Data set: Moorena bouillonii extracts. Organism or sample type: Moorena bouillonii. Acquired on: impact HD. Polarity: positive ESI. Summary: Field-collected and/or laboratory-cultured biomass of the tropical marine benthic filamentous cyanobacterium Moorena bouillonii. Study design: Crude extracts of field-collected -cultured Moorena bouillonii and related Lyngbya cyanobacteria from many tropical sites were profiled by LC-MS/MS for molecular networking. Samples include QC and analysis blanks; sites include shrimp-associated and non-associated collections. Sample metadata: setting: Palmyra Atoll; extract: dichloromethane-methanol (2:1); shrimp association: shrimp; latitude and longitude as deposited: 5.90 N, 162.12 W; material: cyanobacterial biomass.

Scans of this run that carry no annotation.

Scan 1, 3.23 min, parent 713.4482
strong (>30%): 713.4480
medium (5-30%): 459.2426 359.1859 586.3453 460.2456 210.1311 360.1888
weak (<5%): 587.3458 303.1219 262.1270 461.2498 211.1321 280.1008 361.1949 228.1434 588.3629 100.0834 403.1790 200.1465 244.1167 406.2934 599.3771

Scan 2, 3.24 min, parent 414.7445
strong (>30%): 100.0829 182.0435 331.1377 104.0419 359.1335 137.1077
medium (5-30%): 121.0382 258.1916 182.0971 126.9952 332.1404 385.2982 150.0681 154.0457 360.1368 183.0463 101.0858 343.2487 135.0553 102.0260 98.9973 231.1545

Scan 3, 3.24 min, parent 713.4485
strong (>30%): 713.4481
medium (5-30%): 359.1852 459.2424 460.2449 586.3474 210.1313 360.1900
weak (<5%): 587.3522 262.1285 461.2512 303.1226 599.3760 361.1966 100.0826 280.1022 211.1353 403.1749 530.2772 406.2904 228.1429

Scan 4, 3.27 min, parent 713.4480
strong (>30%): 713.4476 459.2426
medium (5-30%): 359.1854 586.3443 460.2458 210.1309 360.1897
weak (<5%): 587.3481 303.1202 262.1278 361.1946 599.3758 588.3494 211.1340 100.0823 280.1061 377.2358 222.1298 180.0437 250.1297 530.2843 461.2452

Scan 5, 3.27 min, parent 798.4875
strong (>30%): 541.2824 258.1915 414.1781 156.0794 385.2985 329.1211 213.1418 104.0416 542.2847 182.0974 798.4869
medium (5-30%): 137.1083 415.1813 568.3171 386.3004 483.2656 128.0811 259.1941 470.3553 100.0826 780.4740 231.1526

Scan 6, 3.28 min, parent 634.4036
strong (>30%): 634.4048
medium (5-30%): 348.1701 262.1271 602.3759 362.1867 394.2130 210.1311 352.1637 248.1117 507.3021 475.2750 380.1966 225.0579
weak (<5%): 479.2703 603.3828 239.0729 294.1561 476.2771 508.3064 349.1710 381.2042 280.1399

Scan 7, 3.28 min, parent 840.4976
strong (>30%): 397.2989 444.1904 156.0792 571.2933 270.1934
medium (5-30%): 398.3027 359.1339 213.1421 840.4981 445.1935 243.1548 128.0814 572.2964 116.0434 482.3555 182.0981 598.3281 100.0828 331.1385 725.4309 513.2769 360.1369

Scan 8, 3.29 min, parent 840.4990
strong (>30%): 397.2993 444.1902 156.0792 571.2940 270.1934
medium (5-30%): 359.1334 213.1422 398.3026 840.4992 445.1935 116.0436 243.1550 572.2971 128.0816 482.3556 182.0977 331.1376 100.0833 513.2748 598.3315 725.4327 360.1363

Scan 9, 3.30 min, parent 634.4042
strong (>30%): 634.4044
medium (5-30%): 262.1283 362.1867 602.3775 394.2139 475.2750 248.1111 348.1697 210.1302 380.1982 507.3003
weak (<5%): 352.1638 225.0573 603.3788 479.2677 239.0742 294.1559 366.1797 631.2614 476.2766 508.3021 363.1891

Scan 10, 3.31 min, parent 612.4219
strong (>30%): 210.1311 196.1139
medium (5-30%): 362.1859 312.1685 211.1343 262.1266 197.1175 185.0602 367.1965 198.0395 100.0825 489.2894
weak (<5%): 215.0673 156.1162 197.0556 457.1525 157.0629 439.1423 84.9969 609.2769 240.1441 243.0641

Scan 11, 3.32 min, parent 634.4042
strong (>30%): 634.4045
medium (5-30%): 262.1274 362.1853 394.2130 602.3773 475.2742 210.1317 507.2994 248.1117 348.1694 352.1642 380.1982
weak (<5%): 239.0728 225.0568 294.1556 603.3810 631.2572 363.1915 479.2701 632.2610 476.2789 366.1820

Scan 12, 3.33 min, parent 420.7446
strong (>30%): 100.0830 182.0431 331.1372 116.0434
medium (5-30%): 121.0383 270.1936 359.1328 137.1078 243.1547 397.2981 201.1052 126.9958 332.1422 154.0464 150.0692 355.2506 114.1008 183.0483
weak (<5%): 98.9978 101.0867 398.3040 336.1904

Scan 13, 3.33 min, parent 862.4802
strong (>30%): 862.4801
medium (5-30%): 593.2754 708.3445
weak (<5%): 709.3459 594.2804 444.1955 710.3485 412.1614 860.4850 595.2802 182.0997 484.1835 210.1301 537.2542 359.1356 100.0850 571.2946

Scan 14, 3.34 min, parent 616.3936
strong (>30%): 616.3927 362.1861
medium (5-30%): 262.1276 210.1313 489.2886 196.1138 540.0037 211.1344 363.1891 197.1170 263.1319 558.0128
weak (<5%): 100.0835 393.9624 490.2942 475.9882 477.9827 455.9803 228.1413 415.9657 364.1967 331.9423

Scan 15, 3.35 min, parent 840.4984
strong (>30%): 397.2991 444.1899 156.0792 571.2935 270.1927
medium (5-30%): 359.1344 398.3020 213.1420 840.4971 445.1931 116.0437 243.1553 572.2972 128.0814 182.0976 482.3552 331.1379 598.3304 100.0828 513.2750 182.0433 360.1366

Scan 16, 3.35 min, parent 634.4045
strong (>30%): 634.4041
medium (5-30%): 362.1850 262.1269 394.2125 602.3772 225.0563 475.2751 348.1693 352.1642 507.3023 210.1316 380.1957 248.1112
weak (<5%): 479.2691 603.3776 239.0732 294.1544 631.2577 363.1922 366.1817 395.2159 489.2892

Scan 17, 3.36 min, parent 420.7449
strong (>30%): 100.0827 182.0437 331.1363
medium (5-30%): 116.0433 397.2983 359.1342 121.0391 243.1552 137.1080 270.1917 201.1034 332.1383 418.3023 114.0999 101.0862 150.0693 126.9960 355.2493 102.0636 154.0448 95.0565 360.1366

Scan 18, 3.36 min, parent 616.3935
strong (>30%): 616.3927 362.1859
medium (5-30%): 262.1269 210.1315 489.2896 363.1886 540.0029 211.1343 196.1131 490.2914
weak (<5%): 197.1182 263.1300 558.0120 477.9855 393.9630 100.0835 475.9881 502.3250 415.9628 377.2342 306.1183 455.9822

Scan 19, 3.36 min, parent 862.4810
strong (>30%): 862.4815
medium (5-30%): 708.3431
weak (<5%): 593.2798 860.4861 709.3443 594.2797 340.1838 182.0966 213.1453 630.3218 412.1641 210.1304 444.1900 156.0798 595.2675 710.3493 100.0822 446.1895 545.2670 570.3642 612.3150 733.3829

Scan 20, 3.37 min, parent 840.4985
strong (>30%): 397.2991 444.1901 156.0792 571.2938 270.1928
medium (5-30%): 359.1337 398.3025 213.1424 840.4977 445.1932 116.0433 243.1554 572.2962 128.0812 482.3546 182.0974 100.0827 331.1381 513.2756 598.3313 182.0428 725.4327

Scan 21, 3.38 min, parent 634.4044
strong (>30%): 634.4041
medium (5-30%): 262.1270 362.1854 394.2115 602.3771 475.2755 225.0558 248.1109 348.1683 210.1310 380.1968 507.3005 352.1619
weak (<5%): 479.2685 239.0741 603.3776 294.1562 232.1152 366.1819 631.2576 363.1885 353.1662

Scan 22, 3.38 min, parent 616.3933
strong (>30%): 616.3929 362.1856
medium (5-30%): 262.1277 489.2889 363.1883 210.1315
weak (<5%): 540.0029 490.2931 263.1308 211.1342 196.1147 364.1900 232.1157 100.0831 197.1164 558.0159 377.2349 477.9852 455.9814 393.9642 331.9433 250.1277

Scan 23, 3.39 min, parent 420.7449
strong (>30%): 100.0829 182.0432 102.0621 331.1373 116.0430 418.3017
medium (5-30%): 397.2994 114.0998 243.1557 359.1330 137.1085 270.1904 382.3216 121.0378 355.2501 386.2748 120.0760 126.9945 332.1428 201.1051 154.0457 360.1376

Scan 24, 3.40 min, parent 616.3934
strong (>30%): 616.3936 362.1858 262.1275
medium (5-30%): 489.2903 363.1895 210.1312 263.1306 490.2933
weak (<5%): 540.0046 211.1351 502.3217 377.2351 232.1155 196.1151 477.9871 364.1935 100.0824 393.9615 475.9904 558.0150 306.1201 194.1353

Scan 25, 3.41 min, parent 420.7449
strong (>30%): 100.0826 182.0421 102.0623 418.3024 331.1349 114.1000
medium (5-30%): 116.0437 397.3004 359.1330 137.1072 120.0753 243.1534 121.0385 382.3219 201.1051 386.2773 154.0460 270.1954 126.9955 355.2458 387.2573 183.0474

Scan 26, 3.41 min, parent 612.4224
strong (>30%): 362.1858 262.1273 489.2903
medium (5-30%): 210.1311 196.1147 363.1898 312.1689
weak (<5%): 263.1317 100.0834 232.1163 490.2910 211.1336 377.2334 502.3240 156.1153 194.1346 157.0632 84.9972 185.0607 197.1174 310.1512 120.0160

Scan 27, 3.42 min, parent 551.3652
strong (>30%): 551.3631 250.1270 168.0778
medium (5-30%): 268.1368 141.0280 395.2486 196.0760 451.3132 178.0624 100.0826 200.1468 228.1447 251.1302 269.1404 169.0804
weak (<5%): 295.1887 156.1149 210.1310 396.2453 250.0952 125.0699 452.3068

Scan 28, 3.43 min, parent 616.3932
strong (>30%): 616.3931 362.1856 262.1275
medium (5-30%): 489.2901 363.1895 210.1312 490.2933 263.1310
weak (<5%): 232.1152 364.1915 377.2329 502.3210 540.0034 211.1346 100.0830 194.1354 183.0423 120.0153 477.9839 306.1206 491.2974 180.1189

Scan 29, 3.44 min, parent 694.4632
strong (>30%): 694.4636 156.1156
medium (5-30%): 210.1316 322.1874 145.0616 395.2447 250.1266 268.1402 168.0791 196.0743 453.1566 323.1909 648.3330 222.1322 594.4100
weak (<5%): 211.0737 141.0267 121.0744 300.2068 215.0709 471.1690 691.2229

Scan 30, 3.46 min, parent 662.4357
strong (>30%): 662.4357 268.1768
medium (5-30%): 250.1265 290.1600 395.2443 144.0777 268.1381 168.0781 141.0276 562.3826 269.1796 196.0769
weak (<5%): 228.1426 291.1604 396.2494 269.1404 178.0631 210.1306 100.0825 563.3834 98.0311 145.0810

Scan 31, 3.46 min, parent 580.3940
strong (>30%): 283.1887 435.2784 407.2843 311.1843 98.0307 198.0934 580.3927
medium (5-30%): 284.1919 100.0827 146.0935 323.2219 453.2916 408.2893 194.1350 222.1313 436.2828 329.1972 240.1429 438.2913 116.0429 312.1872 186.1286

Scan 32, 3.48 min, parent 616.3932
strong (>30%): 616.3931 362.1857 262.1275
medium (5-30%): 489.2899 363.1890 490.2930 210.1311
weak (<5%): 263.1310 232.1149 502.3227 364.1908 377.2346 491.2945 194.1347 211.1346 306.1203 120.0150 100.0832 180.1176 183.0428 250.1265

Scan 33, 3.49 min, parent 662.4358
strong (>30%): 662.4355 268.1774
medium (5-30%): 250.1268 290.1604 144.0783 395.2448 268.1385 168.0779 141.0278 562.3813 269.1804
weak (<5%): 196.0754 251.1303 396.2492 563.3857 291.1626 178.0641 228.1426 269.1425 145.0827 98.0301 200.1443

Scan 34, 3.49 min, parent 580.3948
strong (>30%): 283.1884 435.2804 407.2839 311.1852 198.0934 98.0307
medium (5-30%): 580.3946 453.2899 323.2226 100.0827 146.0938 436.2830 194.1349 284.1923 329.1984 222.1330 408.2863 240.1442 116.0436 438.2902 186.1289 454.2966

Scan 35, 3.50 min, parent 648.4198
strong (>30%): 648.4197
medium (5-30%): 262.1276 394.2129 362.1853 521.3175 489.2908 210.1310 616.3948 294.1568
weak (<5%): 395.2156 363.1890 263.1317 522.3203 617.3944 239.0740 490.2937 366.1795 493.2840 232.1139 646.4074 474.2899 238.0882

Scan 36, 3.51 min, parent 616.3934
strong (>30%): 616.3929 362.1855 262.1275
medium (5-30%): 489.2900 363.1888 210.1311 263.1307 490.2935
weak (<5%): 377.2337 502.3224 232.1148 364.1915 194.1349 100.0828 306.1206 491.2961 183.0431 211.1342 120.0152

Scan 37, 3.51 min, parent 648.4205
strong (>30%): 648.4200
medium (5-30%): 262.1273 362.1853 394.2134 521.3173 489.2897 210.1314 616.3929 294.1561
weak (<5%): 395.2166 363.1890 263.1312 617.3967 522.3206 490.2928 239.0742 366.1816 646.4041 232.1147 295.1597 474.2882 493.2844

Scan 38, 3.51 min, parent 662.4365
strong (>30%): 662.4355 268.1772
medium (5-30%): 250.1267 144.0780 395.2443 290.1601 268.1384 168.0785 141.0280 562.3818 269.1809
weak (<5%): 196.0763 396.2479 178.0632 251.1297 291.1641 563.3838 228.1431 98.0305 269.1417 145.0816 200.1464

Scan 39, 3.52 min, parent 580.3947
strong (>30%): 283.1888 407.2833 435.2794 198.0930 98.0305 311.1855 580.3956
medium (5-30%): 323.2216 100.0827 284.1920 436.2823 146.0940 453.2916 194.1341 222.1322 329.1987 408.2884 438.2920 312.1908 116.0443 240.1454 324.2277

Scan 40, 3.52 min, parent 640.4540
strong (>30%): 228.1429 200.1461 100.0829 268.1770
medium (5-30%): 210.1309 229.1463 144.0781 201.1490 269.1814 413.2940
weak (<5%): 101.0858 98.0305 211.1346 414.2971 355.2495 145.0824 270.1811 202.1535

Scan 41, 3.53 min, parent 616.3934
strong (>30%): 616.3932 362.1856 262.1275
medium (5-30%): 489.2899 363.1889 210.1312 263.1308 490.2933
weak (<5%): 232.1148 502.3226 364.1913 377.2334 194.1349 100.0828 306.1206 120.0155 211.1352 491.2953 250.1267 183.0423 310.1504 182.1338

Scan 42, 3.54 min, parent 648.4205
strong (>30%): 648.4202
medium (5-30%): 262.1276 362.1858 394.2132 521.3176 489.2899 616.3931 210.1315 294.1557
weak (<5%): 395.2163 363.1894 263.1310 522.3204 366.1809 617.3961 490.2930 239.0735 232.1145 646.4026 474.2911 238.0893 211.1342

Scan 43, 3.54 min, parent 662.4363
strong (>30%): 662.4361 268.1773
medium (5-30%): 250.1270 144.0783 290.1609 395.2450 268.1391 168.0780 141.0281 562.3794 196.0759
weak (<5%): 269.1807 396.2486 291.1646 178.0623 251.1292 228.1431 563.3854 98.0299 210.1305 200.1454 269.1421

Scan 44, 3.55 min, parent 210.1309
strong (>30%): 166.0645 138.0667
medium (5-30%): 210.1307 100.0828 180.0803 167.0688 98.0668
weak (<5%): 68.9997 152.0843 195.1035 139.0705 181.0897 122.0678 82.0318 154.0633 166.1356

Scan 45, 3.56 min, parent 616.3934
strong (>30%): 616.3934 362.1858 262.1276
medium (5-30%): 489.2904 363.1891 210.1312 490.2935 263.1310
weak (<5%): 232.1149 364.1919 377.2334 502.3227 194.1351 491.2956 211.1342 100.0828 306.1196 250.1267 120.0155 183.0428 182.1339

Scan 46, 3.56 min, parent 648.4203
strong (>30%): 648.4199
medium (5-30%): 262.1274 362.1854 394.2133 521.3176 489.2908 616.3935 210.1311 294.1552
weak (<5%): 395.2161 363.1886 263.1313 522.3209 366.1804 490.2946 617.3981 239.0743 232.1145 238.0894 646.4041 493.2859 474.2888

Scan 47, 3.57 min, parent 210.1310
strong (>30%): 166.0647
medium (5-30%): 138.0665 100.0833 210.1287 167.0664 180.0806 122.0705 69.0000
weak (<5%): 98.0669 152.0835 108.0531 97.0363 181.0895 139.0707 110.0303

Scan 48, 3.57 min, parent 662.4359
strong (>30%): 662.4357 268.1772
medium (5-30%): 250.1262 144.0778 290.1607 395.2448 268.1386 168.0777 141.0280 562.3821
weak (<5%): 269.1809 196.0758 396.2472 228.1418 291.1644 251.1300 178.0620 210.1305 563.3882 98.0311 100.0824 269.1430

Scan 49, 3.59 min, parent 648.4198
strong (>30%): 648.4200
medium (5-30%): 262.1276 362.1856 394.2130 521.3170 489.2910 616.3934 210.1311 294.1558
weak (<5%): 395.2170 363.1888 263.1309 617.3961 522.3200 490.2946 366.1801 239.0737 232.1154 493.2837 646.4035 474.2901 211.1347

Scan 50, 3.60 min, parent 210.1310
strong (>30%): 166.0649 138.0668
medium (5-30%): 100.0824 122.0700 167.0678 210.1308 180.0806 69.0001
weak (<5%): 98.0675 152.0863 97.0342

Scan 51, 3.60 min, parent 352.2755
strong (>30%): 140.0825 158.0949 112.0844
medium (5-30%): 83.0538 121.0745 352.2756 141.0854 177.1420 135.0911 159.0983 107.0580 109.0722 97.0722
weak (<5%): 195.1566 125.0706 95.0562 139.0875 137.1077 81.0379 268.1804 116.0434 149.1093

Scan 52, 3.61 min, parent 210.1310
strong (>30%): 166.0640
medium (5-30%): 138.0669 210.1306 100.0827 167.0686 180.0799
weak (<5%): 122.0701 150.0453 152.0858 139.0693

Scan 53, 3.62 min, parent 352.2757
strong (>30%): 140.0826 158.0950 112.0845
medium (5-30%): 352.2733 83.0537 121.0758 159.0973 141.0848 195.1553 107.0558 95.0562 109.0726 135.0910
weak (<5%): 81.0368 137.1077 125.0689 113.0876 123.0897 149.1083 97.0716 268.1747 177.1432

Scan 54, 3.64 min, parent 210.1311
strong (>30%): 166.0646
medium (5-30%): 138.0663 210.1293 100.0828 180.0810 98.0664 68.9996 122.0702 167.0689
weak (<5%): 150.0446 181.0868 139.0405

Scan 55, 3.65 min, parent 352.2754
strong (>30%): 140.0828 158.0951 112.0850
medium (5-30%): 121.0738 83.0534 352.2741 141.0865 97.0724 177.1443 107.0570 125.0701 159.0979 268.1781 195.1563 100.0828
weak (<5%): 137.1094 135.0934 210.1300 109.0722 95.0562 113.0870 123.0908

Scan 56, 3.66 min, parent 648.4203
strong (>30%): 648.4204
medium (5-30%): 362.1856 262.1276 394.2134 489.2902 521.3170 616.3935 210.1313 294.1559 363.1895
weak (<5%): 395.2167 263.1308 366.1810 617.3966 239.0735 490.2935 522.3210 232.1152 493.2856 238.0898 377.2334 211.1342

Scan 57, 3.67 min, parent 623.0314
strong (>30%): 210.1310
medium (5-30%): 623.0312 540.0037 211.1344
weak (<5%): 477.9853 558.0157 100.0828 475.9901 393.9633 455.9828 166.0647 240.1435 413.9711 156.1158 415.9664 541.0047

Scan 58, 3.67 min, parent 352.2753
strong (>30%): 140.0825 158.0953 112.0847
medium (5-30%): 83.0538 121.0743 159.0985 352.2755 210.1301 177.1449 141.0858 109.0724 107.0575 125.0689 111.0885 195.1554 296.1055
weak (<5%): 328.1341 95.0555 100.0816 135.0915 113.0886 230.0909

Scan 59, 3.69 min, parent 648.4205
strong (>30%): 648.4199
medium (5-30%): 362.1857 262.1274 394.2132 489.2906 521.3174 616.3934 210.1311 294.1559 363.1890 395.2164
weak (<5%): 263.1307 617.3964 239.0737 366.1808 490.2937 522.3203 232.1150 493.2858 238.0893 474.2899 211.1345

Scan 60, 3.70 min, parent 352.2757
strong (>30%): 158.0955 140.0827 296.1053
medium (5-30%): 83.0538 210.1322 100.0831 112.0843 252.1140 278.0984 328.1316 310.1227 256.1060 170.0287 352.2736 194.0681 230.0869 93.0316 270.1275 297.1094 141.0853 212.0814 314.1185
